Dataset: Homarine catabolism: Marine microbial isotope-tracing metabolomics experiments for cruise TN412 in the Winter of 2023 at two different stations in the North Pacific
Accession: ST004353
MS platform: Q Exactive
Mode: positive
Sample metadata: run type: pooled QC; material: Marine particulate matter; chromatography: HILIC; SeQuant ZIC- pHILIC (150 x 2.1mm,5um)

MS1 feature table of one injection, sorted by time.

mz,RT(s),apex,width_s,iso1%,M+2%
506.040,239,2.7e4,13,-,-
66.035,240,3.3e4,68,-,-
109.102,240,2.9e4,6,-,-
239.149,240,2.7e4,6,-,-
143.082,240,2.4e4,12,-,-
132.102,241,9.0e4,13,-,-
172.097,241,4.0e4,29,-,-
226.053,241,2.3e4,16,-,-
128.071,241,3.4e4,18,-,-
104.037,241,3.0e4,19,-,-
484.898,241,2.7e4,12,-,-
253.113,241,2.5e4,28,-,-
105.045,242,4.5e4,16,-,-
189.124,242,4.5e4,29,-,-
270.038,242,3.5e4,20,-,-
319.054,242,2.7e4,7,-,-
112.076,242,2.4e4,28,-,-
110.072,243,2.8e4,21,-,-
244.191,243,2.6e4,6,-,-
97.065,243,2.4e4,27,-,-
355.368,243,2.2e4,8,-,-
70.066,244,9.3e4,43,-,-
177.055,245,3.6e4,35,-,-
159.063,246,6.2e4,17,-,-
155.034,246,3.3e4,21,-,-
297.042,246,3.1e4,13,-,-
153.091,246,2.8e4,26,-,-
213.123,246,2.4e4,9,-,-
105.045,247,3.6e4,8,-,-
111.067,247,2.5e4,22,-,-
155.118,248,5.6e4,12,-,-
216.171,248,5.4e4,8,-,-
154.086,248,2.7e4,10,-,-
236.113,248,2.5e4,8,-,-
137.081,249,5.3e4,17,-,-
202.217,250,3.7e4,32,-,-
223.097,250,2.6e4,9,-,-
158.154,251,3.6e4,21,-,-
73.077,251,3.4e4,7,-,-
65.027,251,3.0e4,16,-,-
474.201,251,2.7e4,15,-,-
106.053,251,2.6e4,6,-,-
161.129,252,1.5e5,8,-,-
89.060,252,3.5e4,58,-,-
84.081,252,2.9e4,18,-,-
154.107,252,2.7e4,11,-,-
233.112,253,3.2e4,26,-,-
125.096,253,2.7e4,11,-,-
96.081,254,9.7e4,24,-,-
118.123,254,8.1e4,31,-,-
329.280,254,3.7e4,35,-,-
124.075,254,3.1e4,6,-,-
391.284,255,1.4e5,926,-,-
140.054,255,4.6e4,30,-,-
107.071,255,4.0e4,32,-,-
105.045,255,3.7e4,7,-,-
270.038,255,2.8e4,7,-,-
159.030,255,2.6e4,10,-,-
101.060,255,2.5e4,8,-,-
122.043,256,6.4e4,32,-,-
245.150,256,2.4e4,11,-,-
95.019,256,2.4e4,52,-,-
206.067,256,3.2e4,20,-,-
217.089,256,2.9e4,17,-,-
173.081,256,2.6e4,39,-,-
139.018,257,3.9e4,21,-,-
286.213,257,3.3e4,9,-,-
319.895,257,2.6e4,27,-,-
93.045,258,1.1e5,31,-,-
112.421,258,6.0e4,12,-,-
107.086,258,2.9e4,32,-,-
122.097,258,2.4e4,22,-,-
226.053,259,2.4e4,16,-,-
110.072,260,3.5e4,54,-,-
105.045,261,4.0e4,13,-,-
112.051,262,3.8e4,12,-,-
177.055,262,3.6e4,7,-,-
108.081,262,2.7e4,8,-,-
398.995,262,2.5e4,8,-,-
144.138,263,7.5e4,15,-,-
112.421,263,5.3e4,4,-,-
338.056,263,5.0e4,40,-,-
244.191,265,3.3e4,17,-,-
172.097,265,2.5e4,19,-,-
87.092,266,1.2e5,4,-,-
111.092,266,6.7e4,10,-,-
112.002,266,3.0e4,6,-,-
288.290,266,2.4e4,20,-,-
170.118,267,1.3e5,33,-,-
112.421,267,4.2e4,5,-,-
352.072,268,2.8e4,8,-,-
223.097,268,2.6e4,10,-,-
112.051,269,5.0e4,20,-,-
106.053,269,2.6e4,14,-,-
139.988,269,2.2e4,10,-,-
340.348,269,2.7e4,5,-,-
188.128,270,9.7e4,33,-,-
142.123,270,7.9e4,28,-,-
73.066,270,3.6e4,108,-,-
107.967,270,3.3e4,19,-,-
158.081,270,3.2e4,7,-,-
77.039,270,2.9e4,19,-,-
208.170,270,2.7e4,8,-,-
339.088,270,2.3e4,9,-,-
194.068,271,6.1e4,22,-,-
101.071,271,3.9e4,19,-,-
233.186,271,3.7e4,45,-,-
384.359,271,3.3e4,70,-,-
122.097,271,3.3e4,38,-,-
139.018,271,3.2e4,19,-,-
223.118,271,3.0e4,21,-,-
69.045,271,2.7e4,40,-,-
89.080,271,2.2e4,17,-,-
506.040,272,2.7e4,10,-,-
97.065,272,2.3e4,9,-,-
484.899,272,2.3e4,18,-,-
97.077,273,4.6e4,17,-,-
160.097,273,3.0e4,29,-,-
102.128,274,2.7e4,40,-,-
257.152,274,2.6e4,12,-,-
125.091,274,2.3e4,14,-,-
296.918,274,2.2e4,8,-,-
137.069,276,1.1e5,14,-,-
73.077,276,3.4e4,9,-,-
138.066,276,2.7e4,19,-,-
319.055,276,2.6e4,10,-,-
212.074,277,5.2e4,12,-,-
131.118,277,3.8e4,25,-,-
85.077,277,2.9e4,90,-,-
99.045,277,2.5e4,17,-,-
70.066,278,1.1e5,82,-,-
266.007,278,2.9e4,31,-,-
84.081,278,2.4e4,13,-,-
226.053,278,2.2e4,12,-,-
115.087,279,1.3e5,14,-,-
105.074,279,5.6e4,9,-,-
126.092,279,4.3e4,88,-,-
112.200,279,3.8e4,29,-,-
157.097,279,2.8e4,29,-,-
105.045,280,4.1e4,37,-,-
106.053,280,3.2e4,43,-,-
228.123,280,2.9e4,41,-,-
174.185,280,2.7e4,17,-,-
273.095,280,1.2e5,105,-,-
112.421,280,5.0e4,11,-,-
97.089,281,4.8e4,103,-,-
257.267,281,2.7e4,28,-,-
230.140,283,3.0e4,66,-,-
297.042,283,2.7e4,23,-,-
384.403,283,2.6e4,12,-,-
244.264,284,2.3e4,17,-,-
380.192,285,4.0e4,45,-,-
112.026,285,2.8e4,9,-,-
189.123,286,3.4e4,26,-,-
436.342,286,2.4e4,10,-,-
246.243,287,2.8e4,36,-,-
157.097,287,2.3e4,6,-,-
209.103,288,2.0e5,23,11,-
104.037,288,3.1e4,10,-,-
239.149,288,2.7e4,49,-,-
97.040,289,5.3e4,25,-,-
251.160,289,4.7e4,24,-,-
84.081,290,2.2e4,12,-,-
192.077,291,8.7e4,20,-,-
254.161,291,7.1e4,22,-,-
112.421,291,5.0e4,28,-,-
125.043,292,6.3e4,32,-,-
112.062,292,5.2e4,11,-,-
223.097,292,3.3e4,49,-,-
279.019,292,3.1e4,17,-,-
73.077,292,2.9e4,17,-,-
96.081,293,9.5e4,39,-,-
131.057,293,3.2e4,31,-,-
84.064,294,8.1e4,40,-,-
155.107,294,2.7e4,15,-,-
157.097,295,2.6e4,4,-,-
257.267,296,2.5e4,7,-,-
66.035,296,2.4e4,8,-,-
96.081,297,7.8e4,13,-,-
132.102,297,5.3e4,36,-,-
484.899,297,2.7e4,34,-,-
340.882,297,2.4e4,19,-,-
152.047,297,2.3e4,7,-,-
150.027,299,3.2e4,26,-,-
127.087,299,2.8e4,18,-,-
319.895,299,2.5e4,21,-,-
108.081,300,3.1e4,19,-,-
145.986,301,2.5e4,17,-,-
80.050,303,9.6e4,44,-,-
239.149,303,2.7e4,10,-,-
199.170,304,3.3e4,94,-,-
66.035,304,2.7e4,10,-,-
109.102,304,2.2e4,6,-,-
157.097,305,2.8e4,8,-,-
291.105,305,2.3e4,10,-,-
125.090,305,2.3e4,14,-,-
270.098,306,2.6e4,16,-,-
97.992,306,2.5e4,12,-,-
269.101,307,9.7e4,23,-,-
109.076,307,3.2e4,64,-,-
149.092,307,3.1e4,17,-,-
104.107,307,2.8e4,13,-,-
114.113,308,2.9e4,40,-,-
297.041,308,2.2e4,8,-,-
112.421,309,4.8e4,11,-,-
250.051,309,3.5e4,118,-,-
148.097,309,3.1e4,29,-,-
122.097,309,3.0e4,5,-,-
365.207,309,2.9e4,17,-,-
88.051,309,2.5e4,13,-,-
99.056,310,1.2e5,105,-,-
85.051,310,8.8e4,9,-,-
105.045,310,4.0e4,6,-,-
217.089,310,3.5e4,42,-,-
340.882,310,2.3e4,9,-,-
214.065,311,2.1e5,50,-,-
269.108,311,1.2e5,24,-,-
139.018,311,3.7e4,48,-,-
384.403,311,2.9e4,12,-,-
114.128,311,2.5e4,17,-,-
270.104,312,2.6e4,26,-,-
172.097,312,2.3e4,10,-,-
96.081,313,8.2e4,30,-,-
199.181,313,3.5e4,13,-,-
288.290,313,2.9e4,10,-,-
296.918,313,2.2e4,11,-,-
112.076,314,2.9e4,6,-,-
142.123,314,2.5e4,17,-,-
314.179,314,2.3e4,6,-,-
137.065,314,1.5e5,7,-,-
158.081,314,2.8e4,27,-,-
167.107,315,2.4e4,13,-,-
190.050,315,2.3e4,11,-,-
127.033,316,3.5e4,35,-,-
101.072,317,3.1e4,33,-,-
65.027,317,2.9e4,39,-,-
80.050,318,8.2e4,5,-,-
96.045,318,5.4e4,21,-,-
107.071,318,4.0e4,49,-,-
157.097,318,3.4e4,11,-,-
506.040,318,3.1e4,39,-,-
275.175,318,2.5e4,14,-,-
145.061,319,2.8e4,14,-,-
386.043,321,9.7e4,13,-,-
375.971,321,2.6e4,17,-,-
158.154,321,2.5e4,9,-,-
431.100,322,5.8e4,13,-,-
226.129,322,5.8e4,19,-,-
112.421,322,4.6e4,7,-,-
119.036,322,3.3e4,15,-,-
66.035,322,3.1e4,14,-,-
319.055,322,2.6e4,9,-,-
145.986,322,2.4e4,37,-,-
233.112,322,2.3e4,8,-,-
112.200,323,3.8e4,105,-,-
252.025,323,3.5e4,100,-,-
110.072,323,3.4e4,16,-,-
474.201,323,3.3e4,20,-,-
199.169,323,3.0e4,51,-,-
384.403,323,2.9e4,8,-,-
118.123,323,2.7e4,17,-,-
282.030,323,2.6e4,25,-,-
112.025,324,2.9e4,12,-,-
158.081,324,2.5e4,7,-,-
258.170,325,8.4e4,22,-,-
67.055,325,7.7e4,148,-,-
115.051,325,3.5e4,15,-,-
340.348,325,3.4e4,15,-,-
171.138,325,3.2e4,52,-,-
112.051,325,2.8e4,5,-,-
198.080,325,8.4e4,19,-,-
163.076,325,3.8e4,110,-,-
160.097,325,3.1e4,20,-,-
207.018,325,2.8e4,9,-,-
153.091,325,2.3e4,5,-,-
149.060,325,2.3e4,9,-,-
146.064,326,5.1e4,16,-,-
365.208,326,3.4e4,12,-,-
215.088,326,2.7e4,8,-,-
112.421,327,5.7e4,5,-,-
226.053,327,2.7e4,46,-,-
147.113,328,9.4e4,17,-,-
84.081,328,2.5e4,27,-,-
112.002,329,2.7e4,14,-,-
316.188,331,4.7e4,40,-,-
112.421,331,4.5e4,8,-,-
127.087,331,2.6e4,6,-,-
80.050,332,9.4e4,22,-,-
91.042,332,3.2e4,85,-,-
95.019,332,2.2e4,40,-,-
217.089,333,2.7e4,20,-,-
105.045,334,3.7e4,7,-,-
112.062,334,3.4e4,29,-,-
506.040,334,3.0e4,37,-,-
108.081,334,2.8e4,35,-,-
88.051,334,2.7e4,6,-,-
340.348,336,2.7e4,11,-,-
84.064,337,6.9e4,37,-,-
112.025,337,3.3e4,6,-,-
365.207,337,3.0e4,26,-,-
167.107,337,2.4e4,12,-,-
239.149,337,2.9e4,23,-,-
142.123,337,2.6e4,13,-,-
158.081,337,2.5e4,25,-,-
147.080,337,2.2e4,10,-,-
105.045,338,4.5e4,13,-,-
122.097,338,3.0e4,41,-,-
170.118,338,2.4e4,6,-,-
401.247,338,2.3e4,4,-,-
194.139,339,3.6e4,11,-,-
100.040,340,3.2e4,52,-,-
85.077,340,2.3e4,19,-,-
69.045,340,2.2e4,21,-,-
269.018,341,2.6e4,9,-,-
106.053,341,2.5e4,8,-,-
65.027,341,2.4e4,23,-,-
114.066,342,1.4e5,20,-,-
96.081,342,8.3e4,4,-,-
228.123,342,3.4e4,61,-,-
88.051,342,2.5e4,8,-,-
110.061,344,5.9e4,19,-,-
77.039,344,2.6e4,58,-,-
150.027,344,2.6e4,10,-,-
462.916,344,2.5e4,14,-,-
101.060,344,2.3e4,7,-,-
335.979,345,8.1e4,71,-,-
405.200,345,4.7e4,45,-,-
384.358,345,4.3e4,42,-,-
352.072,345,2.2e4,13,-,-
369.135,346,2.6e4,16,-,-
95.025,347,1.5e5,347,-,-
354.099,347,2.6e4,24,-,-
138.066,348,2.2e4,9,-,-
223.097,348,3.2e4,34,-,-
172.097,348,3.1e4,16,-,-
172.170,348,2.5e4,20,-,-
233.112,349,3.0e4,13,-,-
112.025,351,3.4e4,14,-,-
139.018,351,3.1e4,29,-,-
172.884,351,2.3e4,12,-,-
313.996,353,9.8e4,91,-,-
112.421,353,5.0e4,11,-,-
157.097,353,3.4e4,16,-,-
88.051,353,2.6e4,13,-,-
172.153,353,2.4e4,12,-,-
112.087,354,7.0e4,53,-,-
279.159,354,4.4e4,26,-,-
147.959,354,3.3e4,6,-,-
330.264,354,2.7e4,6,-,-
89.060,354,2.5e4,30,-,-
126.066,354,2.4e4,20,-,-
159.030,354,2.4e4,15,-,-
399.109,355,4.5e4,50,-,-
158.154,355,3.2e4,41,-,-
232.937,355,3.2e4,8,-,-
69.045,355,2.5e4,21,-,-
154.086,355,2.2e4,8,-,-
384.358,356,3.6e4,18,-,-
357.099,356,3.4e4,37,-,-
319.055,357,1.0e5,21,-,-
96.081,357,8.4e4,27,-,-
177.055,357,3.8e4,27,-,-
257.267,357,3.6e4,62,-,-
106.053,357,2.7e4,13,-,-
99.056,358,1.1e5,15,-,-
329.280,358,3.8e4,85,-,-
110.072,358,3.1e4,16,-,-
355.368,358,2.3e4,8,-,-
117.066,359,5.4e4,24,-,-
105.045,359,4.8e4,13,-,-
199.181,359,3.7e4,23,-,-
109.102,359,3.1e4,18,-,-
216.095,359,3.4e4,44,-,-
148.994,360,3.4e4,13,-,-
244.264,360,2.8e4,24,-,-
95.019,360,2.4e4,13,-,-
169.122,360,2.3e4,12,-,-
118.089,361,3.0e4,10,-,-
67.042,361,2.9e4,15,-,-
285.200,361,2.5e4,14,-,-
658.965,361,2.2e4,6,-,-
112.421,362,4.4e4,7,-,-
142.123,362,2.8e4,15,-,-
207.124,363,1.3e5,388,-,-
362.900,363,9.6e4,12,-,-
447.878,363,7.1e4,10,-,-
489.010,363,6.4e4,15,-,-
131.118,363,3.4e4,24,-,-
474.201,363,2.3e4,20,-,-
196.083,364,1.9e5,20,-,-
277.922,364,1.1e5,14,-,-
192.945,364,1.1e5,16,-,-
400.244,364,9.4e4,187,-,-
404.033,364,9.0e4,16,-,-
199.111,364,4.4e4,11,-,-
464.908,364,3.0e4,18,-,-
165.139,364,2.3e4,9,-,-
365.207,365,3.5e4,13,-,-
156.049,365,3.0e4,10,-,-
112.175,365,3.0e4,6,-,-
